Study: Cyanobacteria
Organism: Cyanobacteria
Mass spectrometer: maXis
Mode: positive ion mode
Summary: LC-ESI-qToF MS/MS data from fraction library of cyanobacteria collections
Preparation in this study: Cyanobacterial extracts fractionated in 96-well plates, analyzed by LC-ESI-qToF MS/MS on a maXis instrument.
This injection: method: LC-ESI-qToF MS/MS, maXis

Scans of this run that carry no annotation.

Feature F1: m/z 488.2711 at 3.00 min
mzs = np.array([486.2671,472.2916,470.2968,459.1403,441.0606,421.2418,414.2614,413.2688,395.2565,377.1238,373.0687,332.0859,329.1401,315.1698,311.1476,307.2211,296.1730,283.1763,248.0879,235.1329,229.0901,229.0537,224.0718,220.0974,207.9223,199.1518,189.0884,149.0964])
intensities = np.array([55,55,77,61,62,54,62,100,54,54,56,55,58,52,57,52,51,73,60,54,58,85,56,55,52,54,70,54])

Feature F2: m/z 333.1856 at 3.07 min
mzs = np.array([331.1862,313.7404,313.1379,306.1128,303.1409,299.2018,289.1795,287.1186,283.0859,275.1982,273.1916,261.0783,258.2816,257.9803,257.1314,256.0793,245.1308,242.0746,238.9817,233.0713,232.0637,223.1670,197.9851,179.9632,169.0944,163.1484,139.1087,123.0759])
intensities = np.array([100,33,32,33,46,31,44,33,31,34,38,61,38,38,36,31,32,49,32,37,35,33,43,54,31,38,33,31])

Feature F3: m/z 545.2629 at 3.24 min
mzs = np.array([543.2808,543.2654,527.2698,526.3333,507.5053,505.5971,479.9478,471.2194,455.2039,443.1904,415.1627,405.1448,402.1938,388.2430,387.0557,381.2589,374.1570,373.0609,355.1709,331.1006,329.1617,289.2200,269.1341,263.1405,236.1368,233.0591,212.7659,201.0341])
intensities = np.array([48,56,35,28,35,31,28,44,45,75,100,29,28,29,28,41,28,28,31,60,29,28,27,27,32,27,34,33])

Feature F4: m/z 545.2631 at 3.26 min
mzs = np.array([543.2767,524.3511,519.2757,508.0082,507.4969,505.8080,498.9871,464.2469,457.2449,455.1857,444.1877,443.1885,428.0174,420.0176,409.0485,381.2322,374.1529,370.1647,345.1013,332.1185,331.1013,293.0509,277.1695,261.1075,258.9751,257.0643,223.1315,185.0450])
intensities = np.array([52,26,24,24,52,25,24,24,27,23,43,77,31,24,27,28,26,28,33,25,100,24,26,23,28,25,25,44])

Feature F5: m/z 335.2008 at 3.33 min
mzs = np.array([333.2013,332.2712,293.1054,293.0782,292.3359,278.8693,277.2146,277.1337,272.2091,272.1250,259.9831,253.9818,233.2296,214.1328,212.7864,210.0650,206.0584,203.0468,191.1093,191.0763,186.0585,181.9361,179.9665,163.0774,156.0907,154.9589,151.0715,133.1138])
intensities = np.array([100,28,25,25,27,27,36,25,25,76,25,27,25,26,27,64,24,23,24,23,29,31,42,28,26,26,26,26])

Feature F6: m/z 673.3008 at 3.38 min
mzs = np.array([638.8038,600.2375,593.2031,583.2469,566.6189,557.5405,552.3035,550.7377,537.8849,533.1457,523.2883,513.2568,512.2901,511.2812,500.1661,497.7254,487.4070,379.0631,367.0963,354.9314,347.1083,276.1539,261.1269,239.1356,213.0391,203.1065,154.1078,142.9425])
intensities = np.array([39,34,34,42,32,37,39,42,40,32,40,74,48,100,34,33,31,34,32,31,31,32,33,44,33,38,34,40])

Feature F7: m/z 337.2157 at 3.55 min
mzs = np.array([335.3658,335.2197,332.8992,319.2360,317.2158,316.9110,300.2772,298.2355,288.0978,275.9952,275.0603,267.1693,263.9713,257.9738,256.1497,255.1314,248.9511,245.0630,242.0656,238.8590,231.8305,210.0979,204.0488,188.1275,179.8936,173.0200,170.0769,152.0430])
intensities = np.array([18,100,17,17,16,18,17,16,17,18,18,17,19,30,16,18,17,17,17,18,16,15,15,20,15,17,18,16])

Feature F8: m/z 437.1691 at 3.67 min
mzs = np.array([435.3031,435.2034,434.2075,401.2405,385.9720,385.8117,383.3839,382.4025,371.1837,367.1227,359.2260,357.8881,357.1689,349.2025,333.9928,332.0316,330.7055,329.2630,323.1092,322.0904,293.1257,285.1290,278.8757,260.1562,259.0787,247.1641,180.9922,111.0195])
intensities = np.array([64,100,73,80,68,76,92,92,88,73,68,70,64,73,76,81,85,71,78,78,92,75,64,76,68,64,75,97])

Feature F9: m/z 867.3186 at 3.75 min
mzs = np.array([807.4069,792.0304,787.0364,786.9080,758.7028,756.2214,741.8468,686.9528,677.3932,639.0547,608.8059,608.2904,585.0289,573.3133,557.8877,456.1697,455.1630,454.1659,453.1694,453.1088,452.9902,452.2873,450.2114,437.1896,382.0135,308.8804,306.1372,254.1149])
intensities = np.array([7,5,5,6,5,6,5,7,5,5,5,5,5,5,6,6,20,29,100,5,5,5,5,8,5,5,6,5])

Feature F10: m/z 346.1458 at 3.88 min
mzs = np.array([344.2367,344.1776,337.6585,327.1971,310.9865,293.0626,291.3532,277.9726,273.1392,269.1834,266.1844,266.1486,265.1315,240.9736,237.2222,236.1658,233.0260,229.1171,219.0271,200.0461,198.2122,156.0346,155.0753,149.0941,144.1036,140.9813,109.0258,83.9128])
intensities = np.array([59,53,75,59,71,63,54,55,55,59,54,65,57,54,58,65,53,100,59,61,67,67,67,59,63,52,55,60])

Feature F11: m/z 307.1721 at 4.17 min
mzs = np.array([305.2053,305.1618,293.2192,290.1788,290.1348,289.1491,252.0950,249.2084,249.1362,242.1304,234.1580,219.1005,210.0775,208.8821,207.1024,203.1767,203.0609,193.0815,179.1041,178.0952,177.0385,171.1192,161.0352,153.0225,148.9871,135.0779,135.0403,107.0831])
intensities = np.array([18,13,10,11,10,9,10,8,8,9,9,14,9,8,17,8,8,10,22,100,9,9,9,9,8,36,8,8])

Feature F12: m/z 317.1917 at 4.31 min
mzs = np.array([315.2277,315.1828,315.1581,315.0773,299.2020,288.1686,279.9205,279.2250,277.1403,275.1724,272.9287,263.2021,259.0020,255.2330,253.1356,240.9851,235.0477,232.9287,217.9768,203.0723,201.0439,191.1010,180.9789,173.0644,162.9696,150.1336,147.0766,128.0558])
intensities = np.array([100,43,28,22,59,22,25,26,28,32,24,35,21,22,28,65,29,27,37,21,27,25,28,27,65,22,28,23])

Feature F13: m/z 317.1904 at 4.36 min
mzs = np.array([315.2272,315.1064,314.8875,300.2001,299.1956,291.0306,290.1451,282.0256,278.2780,278.1684,277.2203,261.1171,257.9844,256.1273,239.1542,237.1394,233.1080,219.0565,206.9450,205.1281,204.9571,199.7760,183.0976,183.0653,168.9263,162.9760,109.1007,98.9796])
intensities = np.array([100,27,24,25,95,27,29,27,32,34,38,26,29,25,26,29,26,41,32,25,24,27,29,26,27,56,26,31])

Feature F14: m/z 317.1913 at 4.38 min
mzs = np.array([315.2224,315.1855,311.1407,299.1972,283.1060,279.2326,277.1799,275.1491,240.9945,239.1202,237.9214,235.9180,233.0847,232.0030,228.9242,223.0660,214.1326,209.1899,197.0341,195.1417,173.1455,173.0486,170.9968,162.9706,143.0589,135.0727,135.0542,75.9471])
intensities = np.array([71,31,24,100,19,30,18,19,18,23,20,22,25,21,22,19,19,21,24,21,22,22,19,33,19,18,20,20])

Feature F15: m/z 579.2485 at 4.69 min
mzs = np.array([570.2532,543.1641,522.1548,513.3150,486.9146,479.2376,472.3609,461.2154,458.1857,425.0084,374.9009,354.2686,353.3125,353.2673,343.0338,341.0511,325.1768,294.9003,291.1866,281.0270,254.0831,252.2053,251.0069,247.1422,237.1117,209.0892,169.0479,149.0187])
intensities = np.array([15,11,11,12,11,12,13,12,12,11,10,29,17,100,10,11,13,14,10,10,10,12,11,11,11,11,13,11])

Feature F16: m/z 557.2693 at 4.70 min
mzs = np.array([539.3903,525.3067,476.3576,437.8481,427.2270,426.2279,425.9321,418.4973,393.0147,389.0515,333.2907,332.2855,331.2842,331.1436,325.1781,314.2784,314.2378,313.2752,313.2190,300.1631,257.2442,240.2419,239.2370,223.1076,197.0146,186.9254,184.0900,109.1001])
intensities = np.array([8,7,9,8,6,7,7,8,7,7,12,16,52,7,6,24,6,100,6,7,20,8,52,7,6,7,10,12])

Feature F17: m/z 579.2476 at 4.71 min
mzs = np.array([561.2739,538.9883,538.0461,532.0200,528.9807,515.1520,492.7865,481.3313,458.3263,447.6602,415.8672,411.2329,409.6967,409.1610,401.8428,396.2885,354.2682,353.2643,350.2000,341.0902,341.0492,325.2378,249.0063,230.9880,214.1385,162.1079,124.0405,115.0269])
intensities = np.array([19,9,9,9,10,11,12,10,11,9,9,9,9,11,9,9,33,100,9,13,10,9,18,14,10,11,9,9])

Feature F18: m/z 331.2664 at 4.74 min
mzs = np.array([329.2101,315.1910,313.2701,288.1671,287.1614,278.1488,276.1603,275.1590,257.2035,257.1420,247.1652,247.1309,246.2128,246.1596,239.2340,235.0941,232.1455,232.0182,219.2110,211.0710,208.1027,207.1005,206.1290,205.1194,195.1016,188.0727,151.0739,135.0532])
intensities = np.array([7,9,12,7,19,8,8,10,8,6,24,8,6,100,7,6,6,6,9,6,10,45,6,10,8,6,10,6])

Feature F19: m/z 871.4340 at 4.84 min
mzs = np.array([869.4474,797.8157,621.2737,613.2681,602.2675,595.2401,582.2825,581.2797,580.4070,580.2770,579.2799,565.3162,563.2454,495.1086,447.1296,441.3031,354.2665,353.4215,353.2658,294.2170,267.0193,231.9939,221.1528,207.1053,201.0324,173.1271,119.0879,109.0216])
intensities = np.array([10,12,9,11,13,11,9,14,11,28,100,9,10,10,11,10,23,12,43,10,11,10,12,12,11,10,10,12])

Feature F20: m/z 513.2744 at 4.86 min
mzs = np.array([511.3437,510.3216,489.8262,488.3033,476.1794,464.0536,445.1707,429.7689,412.7235,403.0445,399.2496,366.1508,349.6675,337.2699,331.2197,323.1199,317.0843,315.2158,300.8842,287.1726,284.2726,273.0501,233.0319,221.0818,214.9430,185.0390,110.9733,105.0702])
intensities = np.array([71,73,67,76,67,73,73,100,87,87,86,63,78,67,63,92,83,90,71,65,76,63,65,75,65,62,67,75])

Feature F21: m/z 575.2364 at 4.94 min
mzs = np.array([573.3831,564.1482,561.2664,559.2096,530.2846,520.6234,478.5539,475.8148,441.2448,436.2879,433.1342,385.1710,377.1936,359.2525,355.1861,354.2715,353.3767,353.2680,331.2808,314.2766,277.1535,246.8732,243.1349,232.7829,226.9531,204.9286,182.9980,173.0067])
intensities = np.array([16,14,15,16,18,16,14,14,14,18,15,19,14,15,14,18,15,100,28,16,14,16,18,14,16,13,16,14])

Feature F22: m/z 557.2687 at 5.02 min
mzs = np.array([539.2898,531.5294,498.7162,479.6609,465.2543,455.1834,427.1411,421.7941,417.2122,352.9043,349.1583,333.2900,332.2847,331.2870,314.2744,313.2758,286.1082,275.3014,275.2585,257.2501,240.2427,239.2376,235.1272,155.9566,127.0466,99.0450,96.9643,95.0846])
intensities = np.array([9,4,6,5,6,6,4,5,4,4,5,5,17,82,25,100,4,5,8,5,10,39,5,5,5,5,5,4])

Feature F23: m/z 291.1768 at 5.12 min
mzs = np.array([289.2270,289.1589,289.1211,275.2008,274.8554,265.0878,257.1916,237.1117,229.1577,219.1782,219.1065,211.0582,203.1499,191.1064,187.0016,178.1014,171.1173,163.0951,160.1334,159.1185,157.0968,155.1062,152.8354,147.1167,119.0945,109.0971,107.0872,95.0900])
intensities = np.array([43,84,44,100,43,50,41,37,41,46,44,45,45,70,40,49,39,55,62,53,37,39,43,39,45,39,47,40])

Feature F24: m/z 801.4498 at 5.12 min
mzs = np.array([798.4626,758.7358,754.0154,741.3104,715.7780,672.4555,662.9311,639.2159,630.4953,623.3840,580.1963,550.7419,547.1327,483.1451,446.0320,421.1480,372.9074,359.2524,331.1546,303.1810,251.0877,184.0684])
intensities = np.array([78,72,46,83,72,85,74,74,70,76,80,72,70,85,72,70,91,80,74,100,67,89])

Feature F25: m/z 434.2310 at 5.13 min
mzs = np.array([432.2412,431.2333,417.9398,413.3304,407.6568,395.2947,393.3897,388.9691,387.1656,367.2181,352.9092,351.1728,336.6680,335.9782,326.2688,295.0986,288.9326,275.1756,263.0664,243.1287,229.0688,202.0582,193.0677,183.0383,165.0888,159.1013,149.0600,123.0803])
intensities = np.array([75,61,63,64,72,72,73,91,58,77,80,58,69,77,73,66,61,89,87,61,58,100,58,66,58,61,84,56])

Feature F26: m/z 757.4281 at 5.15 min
mzs = np.array([754.7610,696.6584,663.2028,656.2249,650.7809,648.9696,628.6077,617.2672,617.0347,604.5901,603.5580,598.8147,504.2424,499.1870,407.1828,385.1007,379.0009,346.1335,305.1456,211.1492,198.9834])
intensities = np.array([81,88,67,65,61,68,67,75,61,70,67,75,70,72,81,67,72,61,68,88,100])

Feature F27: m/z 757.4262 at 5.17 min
mzs = np.array([710.3517,700.8566,698.3876,687.0938,683.5977,680.2142,661.0742,653.4135,617.7122,617.2225,615.5277,569.1796,554.3442,535.1907,515.2423,506.2644,492.3050,484.2087,418.2042,405.1090,400.1211,338.6539,324.1834,316.1883,309.2408,280.2068,213.0941,150.0653])
intensities = np.array([59,62,62,58,58,100,65,68,58,80,67,74,61,61,58,67,58,77,57,70,71,58,57,57,58,65,87,57])

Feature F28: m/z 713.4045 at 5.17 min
mzs = np.array([711.6359,711.4097,626.1300,617.2473,463.2523,439.1234,436.3044,429.9381,420.2662,362.9513,348.2325,347.1154,331.1690,301.3366,239.0957,229.1170,228.1390,188.9691,181.1181])
intensities = np.array([79,83,94,67,67,69,75,69,73,69,69,69,85,100,71,87,88,92,69])

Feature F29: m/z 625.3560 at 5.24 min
mzs = np.array([607.3243,582.9084,547.3380,520.0109,503.5770,484.8400,470.2053,467.2150,456.0457,455.3701,451.4035,416.2613,398.9399,392.1869,383.9886,372.2340,347.9208,343.2258,341.2058,309.2516,286.2663,277.2166,262.9084,215.0921,205.1196,201.0477,188.9966,142.8164])
intensities = np.array([61,65,53,60,57,55,82,66,55,62,56,61,61,53,73,64,57,58,53,53,73,55,62,53,53,100,58,58])

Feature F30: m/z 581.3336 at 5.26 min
mzs = np.array([579.2772,578.3524,565.2863,552.2286,510.7844,421.8634,387.0797,359.1396,357.3464,357.3024,353.2636,339.2807,326.1001,301.1814,301.1538,294.7809,292.1980,287.2234,271.0971,265.2495,223.9350,212.9822,201.0552,179.0697,171.0609,167.0665,109.1007,48.9361])
intensities = np.array([100,26,27,20,24,57,27,21,26,38,64,26,19,20,23,22,20,22,28,20,35,21,20,20,25,25,19,20])

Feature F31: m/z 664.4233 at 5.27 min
mzs = np.array([661.3491,647.4469,647.4334,641.1703,617.2181,581.5686,581.2758,579.2287,575.3744,529.2466,522.3553,485.2125,483.1196,452.1777,361.2435,347.1639,342.8903,328.1627,300.7809,285.3007,262.2279,257.1317,239.1205,233.1932,159.0011,147.0865,133.0840,131.0711])
intensities = np.array([45,100,51,47,43,39,41,42,46,53,48,41,39,44,40,46,54,44,42,56,47,40,43,88,48,39,39,46])

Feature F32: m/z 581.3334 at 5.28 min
mzs = np.array([579.2866,565.7800,565.3086,562.3200,535.4868,489.1833,471.1548,461.1641,460.8734,456.0664,441.1986,437.2361,405.0808,357.2973,354.2701,353.2621,341.0460,339.2874,313.0287,287.1490,265.2547,248.2416,229.0778,204.1144,201.0522,179.0668,171.0617,169.0426])
intensities = np.array([100,14,15,13,13,12,13,13,13,17,13,12,14,62,18,91,13,23,12,13,17,13,16,14,13,13,22,14])

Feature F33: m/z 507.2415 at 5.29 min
mzs = np.array([493.5377,489.2561,475.2803,446.0992,417.2157,415.2206,411.2167,399.1661,396.0072,375.1629,371.2181,369.2689,350.0956,314.2801,313.2709,307.9157,307.1513,297.2083,269.0297,237.2128,233.1534,225.8928,213.0098,211.0305,196.0018,194.9996,176.9923,173.0276])
intensities = np.array([31,45,30,30,32,30,28,40,36,32,38,28,41,42,91,31,53,37,28,28,26,26,30,32,32,100,38,27])

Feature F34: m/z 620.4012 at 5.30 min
mzs = np.array([585.0385,565.2073,563.0376,542.7605,528.5137,520.3416,485.0147,484.6554,457.2403,414.2533,413.2897,350.8967,348.1395,331.1925,320.1964,313.1773,309.2138,300.9946,276.2032,276.1305,257.0867,220.9575,211.1288,192.9515,183.0302,149.0259,135.0842,112.9889])
intensities = np.array([62,84,72,69,93,59,82,72,59,59,75,71,65,100,59,62,63,60,60,60,66,81,66,65,59,60,63,74])

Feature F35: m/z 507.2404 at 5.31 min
mzs = np.array([505.2217,504.3363,500.2549,489.2450,472.9409,465.1564,459.1687,420.3072,370.8734,364.9627,362.8869,351.1244,339.2916,337.1394,314.2734,313.2726,311.1865,289.1120,269.0390,266.0382,260.8727,201.0439,195.0044,176.9927,174.0319,158.9985,107.0832,95.0900])
intensities = np.array([25,26,32,41,25,30,34,36,26,38,29,25,27,36,29,26,27,25,36,24,29,24,100,55,24,34,34,35])

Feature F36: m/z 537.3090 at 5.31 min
mzs = np.array([534.8195,523.2334,507.2503,503.6125,482.4412,475.2681,468.9587,467.1631,459.2089,449.9921,435.1746,415.1330,409.6887,400.1133,396.2292,369.8239,331.1728,308.8666,268.0742,236.1352,227.1215,223.0275,217.0726,173.0277,172.0578,171.0607,170.0846,132.9898])
intensities = np.array([89,66,69,95,84,67,84,77,69,93,66,74,92,84,100,80,66,85,77,69,72,92,79,77,66,64,90,93])

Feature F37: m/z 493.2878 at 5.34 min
mzs = np.array([491.2995,449.2030,444.8729,435.1996,427.6923,427.1491,424.8692,369.3725,336.1754,335.2200,318.2623,292.0671,288.9158,267.1204,267.0976,265.9734,248.1195,245.1128,243.1102,235.1331,209.9709,199.0986,184.0793,171.0594,153.0275,152.9660,140.0683,127.0368])
intensities = np.array([67,66,72,73,72,69,66,63,58,61,56,73,94,58,59,86,59,86,66,67,80,58,75,64,64,59,100,100])

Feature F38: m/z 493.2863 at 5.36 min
mzs = np.array([472.2271,459.4778,455.3870,447.8458,447.0922,436.2216,433.9010,429.0392,427.9474,426.1789,418.8769,409.2128,406.7533,405.0612,402.1423,400.1850,347.6572,343.1741,337.1086,325.1698,259.2359,244.8978,243.1257,237.2129,200.0349,155.0691,141.0498,112.0502])
intensities = np.array([53,51,55,76,56,58,53,54,49,65,53,58,52,55,53,71,61,58,60,51,52,53,55,56,60,100,61,49])

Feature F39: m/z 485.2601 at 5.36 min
mzs = np.array([468.2793,467.2720,450.2793,449.2635,415.1737,400.8184,393.2321,383.1621,366.9018,359.2209,328.9924,325.1662,319.8585,316.8294,314.2774,313.2745,280.8403,263.8289,262.0829,247.0588,243.0792,236.1750,214.9169,179.0643,174.0301,173.0234,155.0143,145.8458])
intensities = np.array([7,10,6,9,5,4,5,4,5,6,5,4,5,6,26,100,5,5,5,5,5,5,5,5,4,4,15,5])

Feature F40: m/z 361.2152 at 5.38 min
mzs = np.array([359.2290,359.1394,347.2305,345.0237,343.2219,341.1455,333.3168,329.3896,328.9527,322.8590,315.1948,296.0191,293.1667,291.1528,290.1010,282.8987,274.0774,270.8906,269.8564,249.1206,247.8938,226.0276,197.0873,150.0970,137.1346,135.0520,109.1007])
intensities = np.array([61,100,57,77,95,62,70,75,59,79,57,85,67,59,75,64,62,77,75,64,74,74,66,57,66,59,61])

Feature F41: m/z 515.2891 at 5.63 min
mzs = np.array([513.2208,508.5289,506.2559,484.1829,438.7277,429.2001,403.2408,401.1595,365.1503,353.2648,352.2032,351.2029,341.2155,340.2892,339.2934,329.2055,282.9791,279.0555,259.0786,235.1820,233.0838,229.0781,221.0347,215.1797,215.0133,207.1026,205.1253,175.0785])
intensities = np.array([47,81,47,58,52,48,44,50,58,59,53,48,45,100,47,44,56,51,49,53,52,48,51,65,48,47,51,57])

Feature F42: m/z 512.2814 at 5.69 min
mzs = np.array([490.6946,476.2970,475.3549,441.2198,415.0398,366.7911,364.8535,340.2953,339.2895,333.1569,331.2866,313.2736,295.0098,266.1161,259.0922,247.1360,239.2096,233.0411,230.0882,213.1117,211.0604,204.0520,203.0539,184.0792,169.0169,163.1460,156.0410,149.1232])
intensities = np.array([15,15,24,25,15,16,16,24,100,16,22,23,15,15,15,15,20,18,15,15,16,15,22,16,15,18,17,18])

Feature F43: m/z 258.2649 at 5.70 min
mzs = np.array([256.3010,256.2670,237.1303,236.9587,232.9318,229.1232,221.0317,218.0914,217.9328,216.9115,215.0395,201.0722,200.9283,199.0959,198.1366,195.9128,193.9898,173.7879,173.0488,139.0549,139.0244,121.0990,107.0461])
intensities = np.array([100,56,50,62,42,41,41,49,44,57,53,49,46,63,45,49,41,43,53,69,56,53,52])

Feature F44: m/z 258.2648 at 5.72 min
mzs = np.array([256.2975,256.2657,243.0883,236.9952,236.9587,221.0049,220.0945,218.9356,216.9318,211.1346,199.0704,197.0229,191.0679,179.1467,143.1113,135.0773,133.0701,124.0205,118.0779,117.0680,107.9519,105.0722,77.9039])
intensities = np.array([86,100,27,46,32,30,43,34,32,36,35,34,27,37,36,37,38,42,32,27,34,31,31])

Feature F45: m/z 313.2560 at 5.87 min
mzs = np.array([311.1823,310.7828,310.0324,300.0735,291.1187,283.1765,283.1329,275.1554,275.0502,272.2943,270.9200,268.1588,266.2524,266.1453,257.2434,236.1412,232.9621,205.9755,204.9998,194.9389,192.8963,181.0753,169.0350,143.1423,142.0562,139.0806,109.0985,107.0461])
intensities = np.array([68,45,47,45,42,47,48,53,46,40,56,59,66,91,100,39,40,41,57,60,56,39,46,43,49,40,39,47])

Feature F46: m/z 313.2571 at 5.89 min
mzs = np.array([311.2003,309.0425,300.9226,279.0789,278.2317,278.0724,275.2585,275.1519,273.1887,266.1395,259.2617,257.2539,239.2440,222.7929,221.2271,218.9978,212.9753,197.1378,183.1113,179.1843,175.0312,167.0228,164.9867,136.9833,109.1049,97.1114,93.0094])
intensities = np.array([25,21,27,36,28,27,28,46,30,100,27,62,31,31,28,37,31,34,32,28,29,38,35,33,44,33,36])

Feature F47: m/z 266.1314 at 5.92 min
mzs = np.array([258.0709,257.1541,254.1500,251.1998,240.2482,239.2363,221.0317,219.1833,209.0310,207.8910,203.0202,191.1368,179.0058,171.1167,159.1115,156.0392,152.9887,147.0329,146.9605,137.1067,131.0013,130.8775,123.1172,105.0193,96.0161,89.0916,60.0574,54.9645])
intensities = np.array([28,25,20,22,23,21,21,20,22,21,26,24,20,23,20,46,24,28,26,21,100,23,22,21,22,22,21,24])

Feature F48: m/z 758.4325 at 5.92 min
mzs = np.array([755.4999,685.9106,603.5333,531.2818,514.8272,514.3184,513.8113,513.3152,512.8129,512.6068,512.5131,512.3129,453.7153,432.7824,431.7872,431.2973,419.2350,296.0603,275.1517,275.0504,266.1440,247.2613,239.2282,232.1397,230.1366,189.0951,147.0211,95.0823])
intensities = np.array([6,6,8,9,7,13,10,34,46,7,7,100,7,6,21,20,6,6,20,6,14,7,6,7,6,7,8,6])

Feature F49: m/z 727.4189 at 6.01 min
mzs = np.array([724.5100,712.7562,712.4268,707.3256,628.2680,618.2411,600.2567,576.0087,486.2470,479.2504,477.4091,471.1460,468.8893,423.6638,419.0021,399.1302,361.2090,329.1617,309.2022,293.0540,289.1658,266.1483,261.1426,249.1800,216.1087,189.1359,187.1049,158.9933])
intensities = np.array([76,79,87,95,92,73,73,90,82,71,84,73,84,100,84,77,77,76,81,94,77,90,71,74,90,81,77,76])

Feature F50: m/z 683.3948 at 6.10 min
mzs = np.array([680.9254,679.4808,642.0972,633.7426,631.7651,621.2290,618.2364,597.8748,574.9775,564.0912,557.9863,552.0222,551.3070,536.1917,533.0118,532.9612,527.5167,513.3735,479.2200,406.3035,397.1923,375.1899,317.8289,312.9794,287.1456,267.0551,261.9602,119.0488])
intensities = np.array([85,88,72,85,71,66,65,69,80,74,71,88,78,74,88,78,69,75,68,100,74,78,69,65,63,68,68,78])

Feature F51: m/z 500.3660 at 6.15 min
mzs = np.array([498.2360,482.3864,450.2370,439.2029,418.2207,410.8718,405.9067,402.0943,372.1350,367.8706,361.4476,356.1588,345.1641,341.6861,341.1528,333.1351,298.8750,284.0916,254.1213,237.1503,236.1525,227.0491,226.9556,219.0565,204.0406,191.0707,183.1192,156.0683])
intensities = np.array([24,47,26,24,25,33,37,25,27,27,26,24,29,30,26,24,27,25,24,42,100,31,26,26,24,26,23,25])
